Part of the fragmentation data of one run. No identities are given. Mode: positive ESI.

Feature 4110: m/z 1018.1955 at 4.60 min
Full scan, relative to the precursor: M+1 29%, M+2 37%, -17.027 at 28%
#Mass;Height
501.086;3
503.086;2
626.118;9
628.106;3
751.123;68
813.641;4
876.151;100
1001.163;15

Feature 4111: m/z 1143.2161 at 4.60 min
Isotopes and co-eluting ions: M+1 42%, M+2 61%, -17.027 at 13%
#Mass;Height
626.118;3
751.139;10
876.147;32
1001.163;100
1018.208;6
1063.679;2
1126.178;12

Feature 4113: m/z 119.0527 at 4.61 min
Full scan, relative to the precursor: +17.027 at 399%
#Mass;Height
41.040;7
43.022;4
45.929;3
46.997;7
49.012;3
49.924;3
51.024;7
51.906;3
56.061;11
58.069;7
59.076;7
60.085;4
62.016;4
63.022;4
65.041;74
73.090;4
75.030;4
78.986;4
90.050;4
91.057;100
114.045;4
115.074;4

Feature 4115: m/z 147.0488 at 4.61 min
#Mass;Height
45.034;4
56.051;4
64.928;6
65.039;33
77.042;6
84.083;10
91.056;100
103.055;4
119.053;31

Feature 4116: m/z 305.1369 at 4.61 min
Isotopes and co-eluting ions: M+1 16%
#Mass;Height
83.062;10
95.062;16
110.074;54
112.090;54
120.060;8
124.078;21
150.060;100
152.074;15
156.081;23
199.092;28
200.090;12
204.120;7
214.108;21
226.104;29
232.115;30
242.102;11
243.135;34
244.120;26
259.126;8
261.141;11
270.094;45
288.109;9

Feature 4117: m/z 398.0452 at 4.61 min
#Mass;Height
110.072;5
112.093;6
120.056;3
124.079;3
126.027;12
132.106;3
148.008;100
150.058;9
191.042;3
199.092;5
200.092;3
214.102;7
226.106;9
232.117;3
242.104;3
243.131;5
244.116;8
259.133;4
270.099;10
273.014;49
288.992;5
305.143;3

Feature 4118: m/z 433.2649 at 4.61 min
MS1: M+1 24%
#Mass;Height
69.073;8
77.975;8
84.086;23
86.099;97
92.960;8
98.061;8
104.052;16
126.027;16
129.106;23
130.091;39
146.067;23
147.115;88
148.008;58
174.066;23
182.092;16
183.089;16
242.194;16
260.208;100
273.024;31
287.153;16
307.972;16
433.265;79

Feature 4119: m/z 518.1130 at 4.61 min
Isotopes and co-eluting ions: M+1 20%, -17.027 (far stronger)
#Mass;Height
126.025;28
251.048;100
376.069;2

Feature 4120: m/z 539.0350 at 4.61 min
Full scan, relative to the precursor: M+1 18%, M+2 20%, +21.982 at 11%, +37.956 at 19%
#Mass;Height
126.023;10
163.987;16
251.043;37
288.992;71
307.014;3
414.010;100
415.029;3

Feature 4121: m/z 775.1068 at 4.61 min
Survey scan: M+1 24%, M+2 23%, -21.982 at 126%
#Mass;Height
163.988;4
173.020;4
242.993;4
273.028;4
275.036;4
289.002;6
398.048;16
399.044;4
400.046;29
414.019;9
501.077;4
523.067;66
524.070;7
525.065;100
526.041;6
648.100;4
650.094;17
775.107;14

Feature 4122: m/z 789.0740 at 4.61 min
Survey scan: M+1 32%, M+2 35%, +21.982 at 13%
#Mass;Height
121.087;2
163.981;2
182.092;4
184.075;2
248.042;2
398.059;2
414.013;59
476.520;11
523.054;8
524.064;2
525.071;12
539.036;100
571.003;2
601.544;4
602.054;2
650.044;2
664.057;40
665.068;2
789.079;5

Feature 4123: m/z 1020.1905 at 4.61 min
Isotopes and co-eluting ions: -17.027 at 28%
#Mass;Height
180.104;6
414.021;18
539.029;45
626.097;12
628.082;12
645.080;18
645.587;12
664.064;30
707.591;24
751.116;30
752.117;12
753.128;100
770.111;42
770.603;18
773.086;12
832.612;34
876.164;18
877.142;12
878.162;99
895.143;12
998.781;12
1003.174;24

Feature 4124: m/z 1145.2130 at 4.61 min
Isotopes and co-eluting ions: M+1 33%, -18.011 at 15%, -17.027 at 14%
#Mass;Height
190.819;5
248.150;5
251.046;5
273.902;5
470.291;10
628.089;10
707.602;10
753.128;10
770.111;10
770.579;10
832.612;15
876.156;10
878.162;31
895.139;15
895.644;10
949.677;10
957.628;25
1001.145;15
1002.159;15
1003.152;100
1020.097;10
1128.188;20

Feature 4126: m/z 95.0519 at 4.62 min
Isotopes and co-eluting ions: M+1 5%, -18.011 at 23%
#Mass;Height
40.933;3
41.041;7
42.036;3
43.008;3
45.970;3
50.017;7
50.920;3
51.026;31
53.043;14
53.912;3
54.040;3
55.019;7
55.909;3
56.026;3
58.026;3
61.973;3
65.041;7
67.058;7
75.991;3
77.042;100
78.114;3
95.053;10

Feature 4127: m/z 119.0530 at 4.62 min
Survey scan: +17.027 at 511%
#Mass;Height
41.039;3
45.049;2
46.995;3
51.025;3
55.054;9
56.060;48
57.053;6
58.061;7
59.072;13
62.016;3
63.026;5
65.039;100
72.082;6
73.084;32
75.024;5
77.038;2
89.045;2
91.057;81
101.041;2

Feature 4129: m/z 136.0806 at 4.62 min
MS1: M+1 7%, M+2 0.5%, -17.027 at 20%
#Mass;Height
65.042;16
77.038;3
91.057;100
94.043;2
107.052;19
119.053;2

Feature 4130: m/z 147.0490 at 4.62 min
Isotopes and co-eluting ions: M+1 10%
#Mass;Height
65.041;36
77.040;7
84.082;16
91.057;100
103.058;9
107.051;3
119.051;30

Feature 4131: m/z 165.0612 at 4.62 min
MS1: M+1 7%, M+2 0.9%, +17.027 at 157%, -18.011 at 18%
#Mass;Height
51.023;3
53.039;6
65.041;9
67.058;3
77.041;53
81.072;3
83.000;26
91.057;47
94.043;3
95.052;100
101.010;3
103.055;4
105.048;4
109.065;4
111.007;13
119.053;28
123.047;22

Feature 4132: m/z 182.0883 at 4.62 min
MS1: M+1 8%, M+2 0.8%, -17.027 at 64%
#Mass;Height
77.041;7
91.057;100
95.052;33
107.052;4
118.069;2
119.053;50
123.048;40
136.080;30
147.050;2

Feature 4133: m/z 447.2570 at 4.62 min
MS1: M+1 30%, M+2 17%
#Mass;Height
53.041;2
77.040;4
91.058;100
95.053;31
107.054;4
109.068;2
118.066;3
119.053;62
123.048;42
136.082;40
147.049;2
447.262;4

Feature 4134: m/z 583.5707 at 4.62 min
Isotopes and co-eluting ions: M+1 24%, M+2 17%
#Mass;Height
53.944;25
60.955;25
147.984;25
156.802;25
175.027;25
178.848;25
224.095;25
228.069;25
230.086;25
266.081;25
268.289;25
270.022;50
273.033;25
284.040;25
327.367;25
396.031;50
402.118;100
416.123;50
436.277;50
447.265;75
457.978;50
565.311;50

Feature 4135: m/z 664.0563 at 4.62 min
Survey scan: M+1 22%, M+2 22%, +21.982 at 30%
#Mass;Height
136.060;4
163.983;4
288.988;4
414.016;100
428.059;6
476.523;4
524.083;6
539.049;4
542.084;6
583.336;9
604.159;7

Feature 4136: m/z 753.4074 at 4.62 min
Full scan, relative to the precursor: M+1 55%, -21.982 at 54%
#Mass;Height
76.926;1
95.924;1
182.075;1
186.801;2
191.933;1
204.799;1
214.810;1
288.988;1
291.010;1
295.324;1
319.070;1
342.146;1
392.429;1
398.867;1
414.007;4
415.006;1
416.203;1
420.492;1
547.046;2
572.125;2
751.093;2
753.409;100

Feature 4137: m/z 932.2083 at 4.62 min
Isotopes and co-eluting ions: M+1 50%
#Mass;Height
49.052;9
180.886;9
182.048;9
254.818;9
291.139;9
376.072;9
389.933;9
436.459;9
441.187;9
495.856;9
499.389;9
501.111;26
557.144;17
626.097;89
637.187;9
660.104;9
682.174;17
751.116;17
753.417;100
806.968;17
807.475;17
868.924;17

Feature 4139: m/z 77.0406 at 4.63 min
#Mass;Height
43.000;86
44.401;100
45.990;86
48.076;86
50.021;100
51.899;86
52.038;86
53.993;86
54.851;100
57.001;86
58.049;86
59.000;86
59.305;86
59.562;86
59.757;86
60.148;86
61.542;86
62.287;86
62.903;86
63.252;86
64.011;86
65.004;86

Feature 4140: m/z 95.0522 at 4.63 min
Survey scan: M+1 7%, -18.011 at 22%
#Mass;Height
41.040;8
50.017;4
51.025;53
53.044;8
54.036;4
55.022;4
65.038;8
67.056;4
77.040;100
82.891;4
95.051;12

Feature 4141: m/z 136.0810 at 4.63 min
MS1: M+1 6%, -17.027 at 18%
#Mass;Height
65.041;16
77.040;3
79.056;2
91.057;100
107.051;19
117.062;2
119.051;2

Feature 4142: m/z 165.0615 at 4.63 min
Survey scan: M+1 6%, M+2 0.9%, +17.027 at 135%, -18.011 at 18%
#Mass;Height
53.041;7
65.039;10
67.056;3
77.040;57
83.000;16
91.056;55
95.052;100
101.011;2
103.058;4
105.048;3
107.051;3
109.068;5
111.007;7
119.053;30
123.048;25

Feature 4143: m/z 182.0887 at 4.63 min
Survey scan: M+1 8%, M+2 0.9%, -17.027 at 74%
#Mass;Height
77.041;6
91.057;100
95.052;32
107.052;3
118.069;2
119.053;49
123.048;41
136.082;33
147.049;2

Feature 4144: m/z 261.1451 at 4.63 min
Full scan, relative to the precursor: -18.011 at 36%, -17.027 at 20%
#Mass;Height
65.039;2
77.041;2
91.057;100
95.052;20
107.054;3
119.055;32
123.048;27
136.080;28

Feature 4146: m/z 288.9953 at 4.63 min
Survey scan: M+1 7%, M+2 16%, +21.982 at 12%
#Mass;Height
56.968;9
61.009;5
66.050;5
67.977;5
72.080;5
77.077;5
81.050;9
81.994;5
98.973;9
102.941;5
108.090;9
110.074;23
121.995;5
129.970;5
132.001;5
137.047;5
154.984;5
156.049;5
158.070;5
163.974;100
181.982;14
188.013;9

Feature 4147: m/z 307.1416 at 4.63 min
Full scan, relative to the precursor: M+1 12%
#Mass;Height
91.056;6
110.073;3
112.090;5
119.053;15
123.047;30
136.080;100
147.047;19
150.063;3
151.060;5
152.065;7
165.061;73
182.090;17
201.101;3
214.108;3
216.109;3
226.102;3
228.112;3
234.124;4
243.128;4
245.135;4
272.107;9
307.144;4

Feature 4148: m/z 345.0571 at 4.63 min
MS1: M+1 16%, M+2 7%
#Mass;Height
136.080;8
156.037;3
163.974;100
165.059;5
181.986;3
285.088;3
300.036;10
345.056;5

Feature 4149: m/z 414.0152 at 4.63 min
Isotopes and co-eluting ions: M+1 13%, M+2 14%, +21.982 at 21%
#Mass;Height
56.903;3
73.960;3
81.078;3
87.040;3
102.055;3
149.933;3
150.934;3
163.976;33
181.984;3
183.235;3
186.135;3
207.022;3
209.911;3
224.990;5
243.936;5
248.088;5
285.090;8
288.992;100
300.036;8
307.004;5
327.042;5
347.745;5

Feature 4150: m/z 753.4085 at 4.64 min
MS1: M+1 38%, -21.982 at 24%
#Mass;Height
64.968;1
87.933;1
92.948;1
120.990;1
150.948;2
169.987;1
220.998;1
229.013;1
288.995;4
335.910;1
409.109;1
425.942;1
452.045;1
466.417;1
491.085;1
500.272;1
508.025;1
512.059;1
539.930;1
709.386;2
751.073;3
753.413;100

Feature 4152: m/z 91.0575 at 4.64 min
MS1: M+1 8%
#Mass;Height
41.041;4
50.015;4
51.027;4
53.007;3
54.014;3
61.011;3
62.015;4
63.025;16
65.042;100
91.057;53

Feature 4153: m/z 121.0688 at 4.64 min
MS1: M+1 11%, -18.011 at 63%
#Mass;Height
41.041;16
43.058;8
45.915;8
46.991;8
50.018;16
51.029;24
53.041;16
54.042;8
55.057;8
56.058;16
57.044;8
58.069;8
59.071;8
61.090;16
65.042;24
77.041;100
78.046;16
91.057;32
92.057;24
103.058;55
104.058;24
105.049;16

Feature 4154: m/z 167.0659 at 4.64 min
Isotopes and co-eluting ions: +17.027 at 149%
#Mass;Height
41.005;2
43.031;2
53.040;2
77.040;9
78.046;6
79.057;4
80.060;9
84.996;19
91.056;4
92.059;4
93.062;4
94.077;4
95.046;6
96.056;4
97.059;4
103.059;9
104.062;58
113.007;11
120.084;16
121.087;100
126.028;4
149.072;11

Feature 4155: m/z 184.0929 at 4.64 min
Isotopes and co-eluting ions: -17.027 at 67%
#Mass;Height
77.043;7
83.000;36
86.096;7
91.056;100
92.059;42
93.063;44
95.050;26
96.055;20
97.057;35
101.011;11
103.055;17
111.007;13
118.066;12
119.051;36
120.055;16
121.059;45
123.050;22
124.049;23
125.052;36
136.078;33
137.083;16
138.087;32

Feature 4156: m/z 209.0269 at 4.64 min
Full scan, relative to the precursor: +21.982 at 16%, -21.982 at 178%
#Mass;Height
56.963;33
82.999;33
85.998;33
89.040;33
91.057;100
92.059;100
93.063;100
95.053;33
96.053;33
101.014;33
104.004;33
108.053;33
111.010;33
118.067;33
119.051;33
120.047;33
121.058;33
121.993;100
125.053;100
136.083;67
138.087;100
146.065;100

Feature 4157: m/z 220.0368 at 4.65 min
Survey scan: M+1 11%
#Mass;Height
56.964;80
58.980;20
60.079;20
66.079;20
66.945;20
67.057;20
81.998;60
84.045;40
85.053;40
102.971;60
121.089;40
130.070;60
131.055;60
132.996;40
134.102;40
136.119;40
144.970;40
147.018;40
157.083;100
185.077;60
188.001;40
206.024;80

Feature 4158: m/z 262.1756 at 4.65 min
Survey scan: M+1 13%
#Mass;Height
57.035;4
60.082;9
83.050;4
85.030;100
101.059;4
103.041;13
144.105;3
159.071;4
203.101;2
262.173;4

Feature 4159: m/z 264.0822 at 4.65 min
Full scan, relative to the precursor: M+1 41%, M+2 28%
#Mass;Height
43.008;7
56.052;7
57.032;15
60.084;7
67.986;15
71.896;15
81.032;7
81.994;7
83.000;29
85.030;100
86.033;7
87.034;22
103.042;29
111.007;22
113.058;15
136.078;22
159.071;15
163.979;15
200.132;15
203.065;15
204.045;15
228.058;15

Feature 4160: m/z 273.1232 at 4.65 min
#Mass;Height
49.935;4
56.966;17
72.082;8
72.963;21
82.985;8
83.977;8
85.027;4
86.101;4
93.997;8
96.998;8
98.996;4
102.974;8
104.040;4
107.998;4
110.030;12
111.001;4
119.048;4
126.026;12
138.029;21
139.010;21
156.037;100
174.064;8

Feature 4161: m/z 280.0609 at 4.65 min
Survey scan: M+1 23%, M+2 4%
#Mass;Height
41.040;10
56.966;26
81.998;20
83.977;10
98.977;100
116.990;10
119.018;10
132.999;26
145.006;10
147.013;15
147.987;84
149.030;26
150.031;42
156.037;15
160.993;10
172.013;15
174.028;44
176.040;30
192.038;15
202.029;39
206.020;52
220.036;67

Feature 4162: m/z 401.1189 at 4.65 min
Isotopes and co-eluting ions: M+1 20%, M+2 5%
#Mass;Height
56.966;4
70.067;46
74.062;4
86.100;10
120.066;6
141.104;27
144.995;4
147.987;10
157.141;8
169.101;100
185.135;6
202.021;6
206.028;8
215.145;6
220.033;63
233.152;8
238.049;10
253.170;6
282.195;13
284.101;10
286.182;6
288.218;6

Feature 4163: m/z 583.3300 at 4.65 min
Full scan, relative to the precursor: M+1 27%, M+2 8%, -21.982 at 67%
#Mass;Height
141.108;3
169.104;3
175.003;2
181.950;2
184.071;2
194.127;2
202.003;2
204.070;2
206.013;2
208.963;2
220.033;6
238.045;3
248.750;2
282.188;2
292.106;3
401.132;5
402.126;5
436.277;5
464.242;3
482.292;5
495.257;3
583.328;100

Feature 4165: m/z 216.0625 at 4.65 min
#Mass;Height
41.041;2
54.988;4
56.967;8
70.075;2
71.075;2
71.955;6
72.082;2
80.925;2
85.874;2
93.994;2
97.002;6
98.979;100
108.015;4
110.032;2
116.996;2
126.033;2
128.046;2
139.004;2
141.012;4
156.039;4
201.143;2
203.979;2

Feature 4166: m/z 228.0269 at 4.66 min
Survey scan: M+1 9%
#Mass;Height
54.988;7
56.050;7
56.965;18
60.996;4
62.009;4
67.984;4
71.954;7
82.031;4
83.069;4
83.978;4
85.937;4
93.042;4
95.060;4
96.013;15
98.979;100
110.076;46
111.053;4
121.993;51
140.008;40
156.081;11
167.999;11
182.099;7

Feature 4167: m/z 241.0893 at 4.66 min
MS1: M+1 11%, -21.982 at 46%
#Mass;Height
54.988;3
72.083;4
83.000;6
98.977;100
123.056;7
139.063;3
151.053;3
152.031;3
154.072;4
241.092;3

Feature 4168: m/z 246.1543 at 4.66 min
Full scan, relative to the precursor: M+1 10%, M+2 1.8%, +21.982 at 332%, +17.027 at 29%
#Mass;Height
44.052;3
56.966;5
59.061;3
85.033;3
86.099;100
87.056;24
98.100;3
98.976;14
113.001;3
115.051;5
123.054;3
124.013;3
132.104;48
143.120;12
163.972;46

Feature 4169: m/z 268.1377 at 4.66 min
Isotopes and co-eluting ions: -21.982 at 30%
#Mass;Height
57.037;3
70.068;7
72.087;3
85.031;3
86.099;14
87.061;3
96.890;3
97.107;3
103.025;3
118.092;7
119.062;3
124.013;17
132.109;10
136.065;43
137.052;3
142.007;3
143.128;3
154.063;3
155.047;100
163.977;3
223.987;7
268.139;21

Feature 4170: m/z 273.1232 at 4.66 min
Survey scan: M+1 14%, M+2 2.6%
#Mass;Height
56.966;23
69.072;6
72.084;6
72.959;12
83.975;6
84.973;6
93.997;12
94.982;6
102.972;18
108.012;12
110.032;12
126.025;23
128.021;6
136.065;6
138.034;12
139.005;18
143.994;12
152.076;6
155.048;18
156.035;100
166.015;6
167.038;6

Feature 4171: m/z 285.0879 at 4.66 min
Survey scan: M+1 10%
#Mass;Height
56.967;21
72.963;3
83.981;3
97.001;3
121.992;54
126.026;9
128.043;4
140.006;100
150.955;5
154.000;3
156.042;29
168.004;88
174.051;5
186.019;3
192.073;3
221.073;5
239.076;31
257.096;3
285.090;4

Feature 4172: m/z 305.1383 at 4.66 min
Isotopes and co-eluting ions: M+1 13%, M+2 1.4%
#Mass;Height
83.061;14
95.061;16
110.074;52
112.089;67
120.061;7
122.063;7
124.079;23
150.060;100
152.074;14
156.081;23
199.095;21
200.088;13
214.106;31
226.106;41
232.113;29
242.102;13
243.128;33
244.117;26
252.084;8
261.143;16
270.098;61
288.106;12

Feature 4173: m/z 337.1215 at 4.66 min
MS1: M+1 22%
#Mass;Height
84.049;23
95.061;37
110.076;54
112.090;82
124.078;34
130.056;34
147.987;33
150.060;100
199.093;43
202.025;23
214.106;85
220.038;76
226.110;45
232.115;68
242.102;33
243.133;34
244.113;43
252.093;23
261.145;28
270.096;88
288.106;37
305.130;25

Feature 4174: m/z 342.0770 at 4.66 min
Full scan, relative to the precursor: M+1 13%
#Mass;Height
84.043;4
118.919;13
125.971;4
130.064;4
136.934;13
140.038;8
144.005;4
150.953;100
153.016;4
166.041;4
167.036;4
168.962;8
169.992;4
171.991;8
185.051;17
190.057;8
192.966;17
206.979;21
213.040;8
220.040;8
224.993;29
268.037;8

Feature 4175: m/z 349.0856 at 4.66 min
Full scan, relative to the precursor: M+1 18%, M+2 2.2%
#Mass;Height
56.966;6
121.995;5
132.997;6
140.006;7
145.000;4
147.013;2
147.989;22
160.014;2
163.012;2
168.002;11
172.012;7
174.027;4
176.046;5
191.030;2
192.036;6
202.021;10
206.020;12
220.036;100
238.043;6
304.053;3
331.075;3
349.085;10

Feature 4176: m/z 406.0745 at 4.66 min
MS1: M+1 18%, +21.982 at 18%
#Mass;Height
132.999;5
136.935;7
147.982;9
150.953;68
168.002;5
168.964;5
192.034;5
192.964;16
202.021;5
206.975;20
210.973;5
220.040;22
224.993;100
243.010;7
272.993;7
277.039;9
286.094;7
287.015;12
318.014;9
332.027;31
374.054;9
406.075;17

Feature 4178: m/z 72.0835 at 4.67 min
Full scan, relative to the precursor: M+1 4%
#Mass;Height
42.036;100
55.056;16
56.052;40
57.060;49
72.082;5

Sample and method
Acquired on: ABI Sciex 6600 TripleTOF
Run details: run type: pooled QC; sample source: MCF-7 cell; chromatography: Reversed phase; ACQUITY UPLC BEH Amide (100 x 2.1mm,1.7um); material: Breast cancer cells; treatment: quality control
Title: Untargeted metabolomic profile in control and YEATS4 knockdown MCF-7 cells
